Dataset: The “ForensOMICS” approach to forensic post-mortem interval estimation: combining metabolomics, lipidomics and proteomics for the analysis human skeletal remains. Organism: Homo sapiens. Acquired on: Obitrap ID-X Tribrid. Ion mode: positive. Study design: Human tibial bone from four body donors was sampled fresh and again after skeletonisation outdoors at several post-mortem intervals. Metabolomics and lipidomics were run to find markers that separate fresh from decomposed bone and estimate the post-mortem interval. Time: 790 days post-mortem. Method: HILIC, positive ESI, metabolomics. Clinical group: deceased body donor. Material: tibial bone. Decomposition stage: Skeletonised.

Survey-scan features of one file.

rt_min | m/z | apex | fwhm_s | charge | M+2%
6.48 | 394.170 | 8.9e4 | 7 | - | -
6.48 | 144.102 | 8.3e4 | 6 | - | -
6.48 | 533.841 | 8.0e4 | 3 | - | -
6.48 | 420.187 | 7.9e4 | 6 | - | -
6.48 | 597.046 | 7.2e4 | 3 | - | -
6.48 | 357.177 | 7.1e4 | 12 | - | -
6.49 | 523.000 | 2.4e5 | 28 | - | -
6.49 | 311.134 | 1.3e5 | 8 | - | -
6.50 | 134.071 | 7.9e4 | 6 | - | -
6.50 | 373.220 | 7.6e4 | 9 | - | -
6.51 | 143.081 | 7.3e4 | 8 | - | -
6.52 | 515.210 | 2.5e5 | 6 | 1 | -
6.52 | 226.166 | 7.8e4 | 19 | - | -
6.52 | 538.286 | 6.8e4 | 6 | - | -
6.52 | 269.113 | 6.4e4 | 6 | - | -
6.54 | 523.669 | 9.6e4 | 11 | - | -
6.54 | 341.182 | 7.9e4 | 11 | - | -
6.54 | 568.734 | 7.3e4 | 5 | - | -
6.54 | 475.218 | 6.6e4 | 7 | - | -
6.54 | 254.160 | 6.5e4 | 8 | - | -
6.55 | 687.431 | 2.9e5 | 10 | 2 | -
6.55 | 665.418 | 2.8e5 | 11 | 2 | -
6.55 | 709.444 | 2.7e5 | 17 | 2 | -
6.55 | 537.676 | 2.4e5 | 19 | 3 | -
6.55 | 643.405 | 2.4e5 | 23 | 2 | -
6.55 | 775.483 | 2.4e5 | 10 | 2 | -
6.55 | 144.982 | 2.3e5 | 47 | - | -
6.55 | 731.457 | 2.2e5 | 10 | 2 | -
6.55 | 599.379 | 2.0e5 | 10 | - | -
6.55 | 819.509 | 1.9e5 | 9 | 2 | -
6.55 | 581.702 | 1.8e5 | 15 | 3 | -
6.55 | 508.659 | 1.4e5 | 27 | - | -
6.55 | 652.410 | 1.4e5 | 11 | - | -
6.55 | 298.139 | 1.3e5 | 12 | - | -
6.55 | 800.057 | 1.1e5 | 7 | - | -
6.55 | 626.062 | 9.1e4 | 16 | 3 | -
6.55 | 521.335 | 8.9e4 | 6 | - | -
6.55 | 885.549 | 8.5e4 | 8 | 2 | -
6.55 | 907.561 | 8.2e4 | 6 | - | -
6.55 | 640.738 | 7.7e4 | 21 | 3 | -
6.55 | 454.230 | 7.4e4 | 6 | - | -
6.55 | 440.214 | 7.4e4 | 5 | - | -
6.55 | 342.177 | 7.1e4 | 8 | - | -
6.55 | 498.267 | 6.9e4 | 6 | - | -
6.56 | 753.470 | 2.5e5 | 10 | 2 | -
6.56 | 621.392 | 2.4e5 | 21 | 2 | -
6.56 | 552.351 | 2.3e5 | 18 | 3 | -
6.56 | 523.335 | 2.2e5 | 13 | - | -
6.56 | 567.026 | 2.0e5 | 29 | 3 | -
6.56 | 608.384 | 1.9e5 | 15 | 1 | -
6.56 | 596.377 | 1.9e5 | 7 | 3 | -
6.56 | 797.496 | 1.7e5 | 10 | 2 | -
6.56 | 611.052 | 1.7e5 | 15 | 3 | -
6.56 | 173.459 | 1.6e5 | 3 | - | -
6.56 | 841.522 | 1.5e5 | 9 | 1 | -
6.56 | 479.309 | 1.3e5 | 17 | 3 | -
6.56 | 712.507 | 1.3e5 | 7 | - | -
6.56 | 864.037 | 1.2e5 | 9 | - | -
6.56 | 655.079 | 1.2e5 | 5 | - | -
6.56 | 792.562 | 1.2e5 | 10 | - | -
6.56 | 477.309 | 1.0e5 | 10 | - | -
6.56 | 740.463 | 8.9e4 | 16 | 1 | -
6.56 | 929.574 | 6.6e4 | 6 | 2 | -
6.56 | 494.319 | 6.3e4 | 14 | - | -
6.59 | 386.203 | 1.4e5 | 6 | - | -
6.60 | 258.181 | 8.6e4 | 8 | - | -
6.61 | 625.728 | 1.3e5 | 12 | - | -
6.61 | 156.076 | 1.3e5 | 6 | - | -
6.61 | 640.403 | 8.9e4 | 13 | - | -
6.63 | 145.097 | 3.1e5 | 63 | - | -
6.65 | 521.772 | 2.4e5 | 15 | 1 | -
6.65 | 171.076 | 1.7e5 | 6 | - | -
6.65 | 563.068 | 1.5e5 | 5 | - | -
6.65 | 410.788 | 1.4e5 | 4 | - | -
6.65 | 427.814 | 1.3e5 | 3 | - | -
6.65 | 268.129 | 1.2e5 | 20 | - | -
6.65 | 142.050 | 1.1e5 | 6 | - | -
6.65 | 114.055 | 1.1e5 | 6 | - | -
6.65 | 134.117 | 1.1e5 | 6 | - | -
6.65 | 684.561 | 1.1e5 | 2 | - | -
6.65 | 428.798 | 9.7e4 | 5 | - | -
6.65 | 472.312 | 9.5e4 | 4 | - | -
6.65 | 496.814 | 9.4e4 | 4 | - | -
6.65 | 506.223 | 7.9e4 | 5 | - | -
6.65 | 467.802 | 7.9e4 | 3 | - | -
6.65 | 454.786 | 7.4e4 | 5 | - | -
6.65 | 469.240 | 7.1e4 | 7 | - | -
6.65 | 372.188 | 7.0e4 | 6 | - | -
6.65 | 128.082 | 6.4e4 | 7 | - | -
6.65 | 866.096 | 6.3e4 | 12 | - | -
6.66 | 261.155 | 2.8e5 | 6 | 1 | -
6.66 | 198.087 | 1.2e5 | 7 | - | -
6.66 | 357.177 | 6.5e4 | 9 | - | -
6.67 | 189.123 | 1.2e5 | 6 | - | -
6.68 | 254.053 | 7.7e4 | 8 | - | -
6.69 | 314.182 | 3.3e5 | 6 | 1 | -
6.69 | 184.133 | 2.8e5 | 7 | 1 | -
6.69 | 428.214 | 2.4e5 | 9 | - | -
6.69 | 140.082 | 8.5e4 | 5 | - | -
6.69 | 554.059 | 7.8e4 | 7 | - | -
6.69 | 586.318 | 6.4e4 | 5 | - | -
6.74 | 427.814 | 1.1e5 | 5 | - | -
6.75 | 127.098 | 1.2e5 | 5 | - | -
6.75 | 344.145 | 8.7e4 | 7 | - | -
6.75 | 387.188 | 7.9e4 | 11 | - | -
6.76 | 410.788 | 2.0e5 | 5 | - | -
6.76 | 173.459 | 1.7e5 | 3 | - | -
6.76 | 245.160 | 1.6e5 | 6 | - | -
6.76 | 428.798 | 1.5e5 | 4 | - | -
6.76 | 118.097 | 1.3e5 | 5 | - | -
6.76 | 343.161 | 1.3e5 | 16 | - | -
6.77 | 102.091 | 1.9e5 | 11 | - | -
6.77 | 179.117 | 1.8e5 | 6 | - | -
6.77 | 571.248 | 1.7e5 | 5 | 1 | -
6.77 | 398.203 | 1.6e5 | 6 | 1 | -
6.77 | 220.108 | 8.3e4 | 5 | - | -
6.77 | 594.324 | 6.3e4 | 5 | - | -
6.78 | 144.102 | 1.6e5 | 5 | - | -
6.78 | 420.186 | 9.7e4 | 5 | - | -
6.78 | 734.311 | 7.6e4 | 4 | - | -
6.78 | 399.260 | 6.6e4 | 5 | - | -
6.79 | 201.159 | 1.0e5 | 6 | - | -
6.80 | 272.124 | 1.8e5 | 15 | - | -
6.80 | 172.119 | 1.1e5 | 5 | - | -
6.80 | 537.192 | 8.6e4 | 8 | - | -
6.80 | 464.299 | 7.4e4 | 9 | - | -
6.81 | 470.811 | 3.4e5 | 5 | - | -
6.81 | 570.711 | 2.5e5 | 5 | - | -
6.81 | 184.985 | 2.3e5 | 5 | - | -
6.81 | 427.814 | 2.3e5 | 5 | - | -
6.81 | 592.145 | 1.5e5 | 5 | - | -
6.81 | 139.988 | 1.4e5 | 5 | - | -
6.81 | 412.783 | 1.3e5 | 4 | - | -
6.81 | 451.790 | 1.1e5 | 5 | - | -
6.81 | 488.822 | 1.1e5 | 5 | - | -
6.81 | 306.891 | 1.0e5 | 4 | - | -
6.81 | 513.269 | 1.0e5 | 5 | - | -
6.81 | 587.738 | 9.0e4 | 3 | - | -
6.81 | 140.995 | 8.3e4 | 5 | - | -
6.81 | 143.959 | 7.7e4 | 5 | - | -
6.81 | 687.638 | 7.5e4 | 3 | - | -
6.81 | 549.148 | 7.4e4 | 4 | - | -
6.81 | 568.716 | 6.7e4 | 5 | - | -
6.81 | 141.983 | 6.3e4 | 6 | - | -
6.82 | 428.798 | 1.9e5 | 4 | - | -
6.82 | 269.113 | 1.4e5 | 6 | - | -
6.82 | 475.218 | 9.8e4 | 6 | - | -
6.82 | 451.814 | 8.8e4 | 5 | - | -
6.82 | 430.794 | 8.1e4 | 6 | - | -
6.82 | 487.811 | 7.9e4 | 5 | - | -
6.82 | 510.826 | 6.9e4 | 5 | - | -
6.83 | 538.286 | 2.5e5 | 6 | 1 | -
6.83 | 151.086 | 1.6e5 | 6 | - | -
6.83 | 985.449 | 1.5e5 | 4 | 1 | -
6.83 | 481.219 | 1.2e5 | 5 | - | -
6.83 | 546.140 | 1.1e5 | 6 | 1 | -
6.83 | 429.810 | 6.5e4 | 3 | - | -
6.85 | 186.981 | 8.6e4 | 5 | - | -
6.86 | 154.108 | 2.6e5 | 5 | - | -
6.87 | 183.149 | 1.4e5 | 5 | - | -
6.87 | 412.219 | 1.2e5 | 7 | - | -
6.87 | 258.192 | 8.0e4 | 5 | - | -
6.89 | 613.330 | 7.4e4 | 8 | - | -
6.90 | 313.150 | 6.8e4 | 6 | - | -
6.90 | 469.240 | 6.4e4 | 8 | - | -
6.91 | 213.134 | 2.2e5 | 5 | 1 | -
6.92 | 157.108 | 1.7e5 | 6 | - | -
6.92 | 132.102 | 1.1e5 | 7 | - | -
6.92 | 771.050 | 7.6e4 | 3 | - | -
6.92 | 557.292 | 6.4e4 | 7 | - | -
6.93 | 226.118 | 1.0e5 | 8 | - | -
6.94 | 470.297 | 1.3e5 | 5 | 1 | -
6.94 | 491.223 | 6.4e4 | 9 | - | -
6.97 | 444.256 | 8.5e4 | 5 | - | -
6.98 | 549.917 | 3.4e5 | 5 | - | -
6.98 | 687.431 | 3.2e5 | 5 | - | -
6.98 | 525.266 | 2.5e5 | 8 | 1 | -
6.98 | 748.535 | 2.3e5 | 4 | - | -
6.98 | 535.901 | 2.2e5 | 3 | - | -
6.98 | 709.946 | 2.2e5 | 5 | - | -
6.98 | 753.972 | 2.2e5 | 2 | - | -
6.98 | 454.229 | 2.1e5 | 7 | - | -
6.98 | 563.067 | 2.0e5 | 2 | 3 | -
6.98 | 552.351 | 2.0e5 | 5 | - | -
6.98 | 399.199 | 2.0e5 | 5 | - | -
6.98 | 992.743 | 1.9e5 | 5 | - | -
6.98 | 819.509 | 1.9e5 | 3 | 2 | -
6.98 | 857.597 | 1.8e5 | 3 | - | -
6.98 | 696.436 | 1.6e5 | 8 | - | -
6.98 | 841.521 | 1.6e5 | 2 | - | -
6.98 | 382.172 | 1.6e5 | 5 | - | -
6.98 | 483.256 | 1.6e5 | 5 | - | -
6.98 | 611.052 | 1.5e5 | 3 | - | -
6.98 | 372.259 | 1.5e5 | 6 | - | -
6.98 | 483.376 | 1.5e5 | 3 | - | -
6.98 | 646.468 | 1.5e5 | 6 | - | -
6.98 | 799.555 | 1.5e5 | 5 | 1 | -
6.98 | 460.311 | 1.4e5 | 3 | - | -
6.98 | 416.285 | 1.4e5 | 2 | - | -
6.98 | 534.052 | 1.4e5 | 3 | - | -
6.98 | 328.232 | 1.3e5 | 5 | - | -
6.98 | 553.724 | 1.3e5 | 3 | - | -
6.98 | 327.166 | 1.2e5 | 7 | - | -
6.98 | 920.686 | 1.2e5 | 3 | 1 | -
6.98 | 721.506 | 1.2e5 | 5 | 1 | -
6.98 | 666.421 | 1.2e5 | 3 | - | -
6.98 | 788.608 | 1.2e5 | 2 | - | -
6.98 | 203.102 | 1.2e5 | 4 | - | -
6.98 | 398.203 | 1.2e5 | 2 | - | -
6.98 | 491.875 | 1.2e5 | 3 | - | -
6.98 | 363.166 | 1.1e5 | 5 | - | -
6.98 | 822.071 | 1.1e5 | 6 | - | -
6.98 | 499.251 | 1.1e5 | 11 | - | -
6.98 | 286.176 | 1.1e5 | 6 | - | -
6.98 | 570.323 | 1.1e5 | 3 | - | -
6.98 | 583.075 | 1.0e5 | 3 | - | -
6.98 | 528.406 | 1.0e5 | 5 | - | -
6.98 | 582.370 | 1.0e5 | 3 | - | -
6.98 | 698.382 | 9.9e4 | 6 | - | -
6.98 | 599.881 | 9.8e4 | 3 | - | -
6.98 | 596.509 | 9.8e4 | 3 | - | -
6.98 | 284.206 | 9.7e4 | 5 | - | -
6.98 | 439.230 | 9.5e4 | 6 | - | -
6.98 | 583.253 | 9.5e4 | 3 | - | -
6.98 | 700.555 | 9.4e4 | 4 | - | -
6.98 | 240.180 | 9.0e4 | 2 | - | -
6.98 | 539.383 | 8.7e4 | 6 | - | -
6.98 | 386.203 | 8.7e4 | 4 | - | -
6.98 | 508.993 | 8.4e4 | 5 | - | -
6.98 | 461.203 | 8.3e4 | 3 | - | -
6.98 | 158.092 | 8.0e4 | 6 | - | -
6.98 | 414.198 | 7.9e4 | 7 | - | -
6.98 | 660.985 | 7.8e4 | 7 | - | -
6.98 | 622.395 | 7.6e4 | 5 | - | -
6.98 | 708.510 | 7.4e4 | 9 | - | -
6.98 | 140.959 | 7.3e4 | 4 | - | -
6.98 | 372.224 | 7.3e4 | 3 | - | -
6.98 | 773.616 | 7.1e4 | 5 | - | -
6.98 | 467.225 | 6.5e4 | 3 | - | -
6.98 | 598.419 | 6.5e4 | 6 | - | -
7.00 | 173.460 | 1.7e5 | 4 | - | -
7.00 | 749.037 | 9.6e4 | 5 | - | -
7.00 | 373.220 | 7.0e4 | 5 | - | -
7.00 | 651.455 | 6.5e4 | 6 | - | -
7.02 | 178.143 | 1.9e5 | 4 | - | -
7.02 | 146.117 | 1.7e5 | 5 | - | -
7.02 | 112.087 | 1.0e5 | 7 | - | -
7.02 | 495.256 | 8.8e4 | 7 | - | -
7.03 | 173.460 | 1.6e5 | 4 | - | -
7.03 | 402.198 | 1.1e5 | 7 | - | -
7.03 | 610.322 | 8.9e4 | 5 | - | -
7.03 | 214.129 | 6.7e4 | 3 | - | -
7.06 | 182.985 | 2.2e5 | 2 | - | -
7.06 | 144.076 | 2.0e5 | 5 | - | -
7.06 | 106.050 | 1.1e5 | 5 | - | -
7.07 | 312.155 | 3.2e5 | 5 | 1 | -
7.07 | 352.148 | 1.6e5 | 6 | - | -
7.07 | 440.214 | 1.5e5 | 6 | - | -
7.07 | 375.224 | 1.2e5 | 5 | - | -
7.07 | 585.360 | 9.9e4 | 4 | 1 | -
7.08 | 275.171 | 1.0e5 | 4 | - | -
7.09 | 115.086 | 2.9e5 | 3 | - | -
7.09 | 127.086 | 8.3e4 | 3 | - | -
7.11 | 226.155 | 1.6e5 | 5 | - | -
7.11 | 124.087 | 1.2e5 | 2 | - | -
7.11 | 336.191 | 9.6e4 | 4 | - | -
7.11 | 295.165 | 8.0e4 | 5 | - | -
7.12 | 329.229 | 1.3e5 | 5 | - | -
7.12 | 410.788 | 1.3e5 | 3 | - | -
7.12 | 427.814 | 1.3e5 | 2 | - | -
7.12 | 428.798 | 9.4e4 | 2 | - | -
7.13 | 408.787 | 1.1e5 | 4 | - | -
7.14 | 217.154 | 2.3e5 | 5 | - | -
7.14 | 383.193 | 9.5e4 | 13 | - | -
7.14 | 655.340 | 9.2e4 | 6 | - | -
7.14 | 258.144 | 7.4e4 | 5 | - | -
7.14 | 287.134 | 6.8e4 | 5 | - | -
7.15 | 659.314 | 1.1e5 | 4 | 1 | -
7.15 | 134.117 | 8.7e4 | 4 | - | -
7.16 | 784.349 | 1.4e5 | 5 | 1 | -
7.18 | 124.087 | 1.7e5 | 2 | - | -
7.18 | 573.298 | 1.1e5 | 4 | 1 | -
7.18 | 302.207 | 9.0e4 | 7 | - | -
7.18 | 223.988 | 6.8e4 | 4 | - | -
7.19 | 182.985 | 2.8e5 | 2 | - | -
7.19 | 369.177 | 2.4e5 | 17 | 1 | -
7.19 | 159.969 | 1.6e5 | 3 | - | -
7.19 | 426.282 | 1.4e5 | 5 | - | -
7.19 | 113.963 | 9.5e4 | 3 | - | -
7.19 | 539.048 | 9.1e4 | 3 | - | -
7.19 | 470.235 | 8.7e4 | 5 | - | -
7.19 | 152.118 | 8.5e4 | 7 | - | -
7.19 | 373.245 | 8.4e4 | 4 | - | -
7.19 | 618.356 | 7.4e4 | 4 | - | -
7.19 | 363.214 | 6.7e4 | 4 | - | -
7.19 | 470.272 | 6.5e4 | 5 | - | -
7.19 | 599.314 | 6.5e4 | 6 | - | -
7.21 | 173.139 | 2.5e5 | 5 | - | -
7.21 | 515.293 | 6.8e4 | 5 | - | -
7.22 | 425.214 | 1.8e5 | 5 | 1 | -
7.22 | 183.112 | 1.2e5 | 5 | - | -
7.23 | 196.144 | 1.7e5 | 4 | - | -
7.23 | 499.251 | 9.6e4 | 7 | 1 | -
7.26 | 309.116 | 8.7e4 | 9 | - | -
7.27 | 346.183 | 2.7e5 | 2 | - | -
7.27 | 118.086 | 2.6e5 | 34 | - | -
7.27 | 270.108 | 2.0e5 | 7 | - | -
7.27 | 181.025 | 1.9e5 | 3 | - | -
7.27 | 491.373 | 1.5e5 | 4 | - | -
7.27 | 137.045 | 1.5e5 | 6 | - | -
7.27 | 735.294 | 1.0e5 | 3 | - | -
7.27 | 473.235 | 9.7e4 | 7 | - | -
7.27 | 175.023 | 9.6e4 | 2 | - | -
7.27 | 702.504 | 9.5e4 | 3 | 2 | -
7.27 | 614.451 | 9.4e4 | 2 | - | -
7.27 | 183.023 | 9.2e4 | 3 | - | -
7.27 | 746.530 | 7.3e4 | 4 | 2 | -
7.27 | 772.361 | 6.8e4 | 2 | - | -
7.27 | 658.478 | 6.5e4 | 3 | - | -
7.27 | 638.971 | 6.4e4 | 9 | - | -
7.29 | 587.738 | 7.2e4 | 12 | - | -
7.30 | 570.711 | 1.8e5 | 11 | - | -
7.30 | 470.811 | 1.7e5 | 12 | - | -
7.30 | 312.155 | 9.3e4 | 6 | - | -
7.32 | 173.461 | 3.3e5 | 4 | - | -
7.32 | 330.165 | 3.1e5 | 6 | 1 | -
7.32 | 563.067 | 9.9e4 | 4 | 3 | -
7.32 | 670.350 | 8.4e4 | 5 | - | -
7.32 | 150.077 | 7.7e4 | 5 | - | -
7.33 | 711.503 | 3.5e5 | 2 | 2 | -
7.33 | 595.308 | 3.0e5 | 3 | - | -
7.33 | 814.073 | 2.9e5 | 2 | - | -
7.33 | 687.431 | 2.6e5 | 2 | 2 | -
7.33 | 748.535 | 2.6e5 | 2 | - | -
7.33 | 733.517 | 2.6e5 | 2 | 1 | -
7.33 | 858.099 | 2.4e5 | 3 | - | -
7.33 | 535.901 | 2.3e5 | 2 | - | -
7.33 | 777.543 | 2.3e5 | 3 | 2 | -
7.33 | 756.031 | 2.1e5 | 3 | - | -
7.33 | 819.509 | 1.9e5 | 4 | - | -
7.33 | 552.350 | 1.9e5 | 3 | 3 | -
7.33 | 682.496 | 1.8e5 | 2 | 2 | -
7.33 | 599.379 | 1.8e5 | 2 | 2 | -
7.33 | 813.571 | 1.8e5 | 12 | - | -
7.33 | 775.483 | 1.7e5 | 2 | - | -
7.33 | 523.334 | 1.7e5 | 3 | - | -
7.33 | 496.250 | 1.7e5 | 3 | - | -
7.33 | 582.036 | 1.6e5 | 3 | - | -
7.33 | 836.086 | 1.5e5 | 4 | 2 | -
7.33 | 646.468 | 1.5e5 | 3 | - | -
7.33 | 555.352 | 1.4e5 | 2 | 2 | -
7.33 | 728.587 | 1.4e5 | 3 | - | -
7.33 | 533.340 | 1.3e5 | 2 | - | -
7.33 | 596.378 | 1.3e5 | 4 | - | -
7.33 | 753.972 | 1.3e5 | 3 | - | -
7.33 | 901.624 | 1.3e5 | 4 | 2 | -
7.33 | 992.742 | 1.3e5 | 2 | - | -
7.33 | 857.597 | 1.2e5 | 2 | - | -
7.33 | 740.463 | 1.2e5 | 2 | - | -
7.33 | 427.218 | 1.2e5 | 3 | - | -
7.33 | 797.495 | 1.2e5 | 2 | - | -
7.33 | 624.454 | 1.2e5 | 3 | - | -
7.33 | 577.742 | 1.2e5 | 5 | - | -
7.33 | 621.893 | 1.2e5 | 3 | - | -
7.33 | 841.521 | 1.2e5 | 2 | - | -
7.33 | 731.959 | 1.1e5 | 2 | - | -
7.33 | 611.052 | 1.1e5 | 2 | - | -
7.33 | 438.245 | 1.1e5 | 4 | - | -
7.33 | 602.442 | 1.0e5 | 4 | - | -
7.33 | 822.070 | 1.0e5 | 4 | - | -
7.33 | 475.218 | 1.0e5 | 2 | - | -
7.33 | 493.984 | 9.8e4 | 2 | - | -
7.33 | 609.298 | 9.8e4 | 4 | - | -
7.33 | 607.094 | 9.8e4 | 3 | - | -
7.33 | 270.192 | 9.7e4 | 4 | - | -
7.33 | 684.560 | 9.0e4 | 3 | - | -
7.33 | 879.610 | 8.8e4 | 3 | - | -
7.33 | 372.259 | 8.6e4 | 3 | - | -
7.33 | 491.875 | 8.5e4 | 3 | - | -
7.33 | 710.447 | 8.3e4 | 4 | - | -
7.33 | 749.037 | 8.2e4 | 4 | - | -
7.33 | 964.712 | 8.0e4 | 5 | - | -
7.33 | 349.183 | 7.9e4 | 4 | - | -
7.33 | 482.405 | 7.9e4 | 3 | - | -
7.33 | 483.877 | 7.8e4 | 3 | - | -
7.33 | 616.959 | 7.7e4 | 3 | - | -
7.33 | 444.208 | 7.7e4 | 3 | - | -
7.33 | 885.547 | 7.3e4 | 5 | - | -
7.33 | 393.209 | 7.2e4 | 3 | - | -
7.33 | 353.181 | 7.2e4 | 7 | - | -
7.33 | 594.214 | 7.2e4 | 4 | - | -
7.33 | 512.414 | 7.1e4 | 3 | - | -
7.33 | 920.688 | 7.1e4 | 4 | - | -
7.33 | 578.412 | 7.0e4 | 5 | - | -
7.33 | 788.608 | 6.9e4 | 4 | - | -
7.33 | 528.405 | 6.9e4 | 3 | - | -
7.33 | 299.207 | 6.8e4 | 5 | - | -
7.33 | 744.581 | 6.7e4 | 3 | - | -
7.33 | 400.182 | 6.7e4 | 5 | - | -
7.33 | 305.156 | 6.7e4 | 4 | - | -
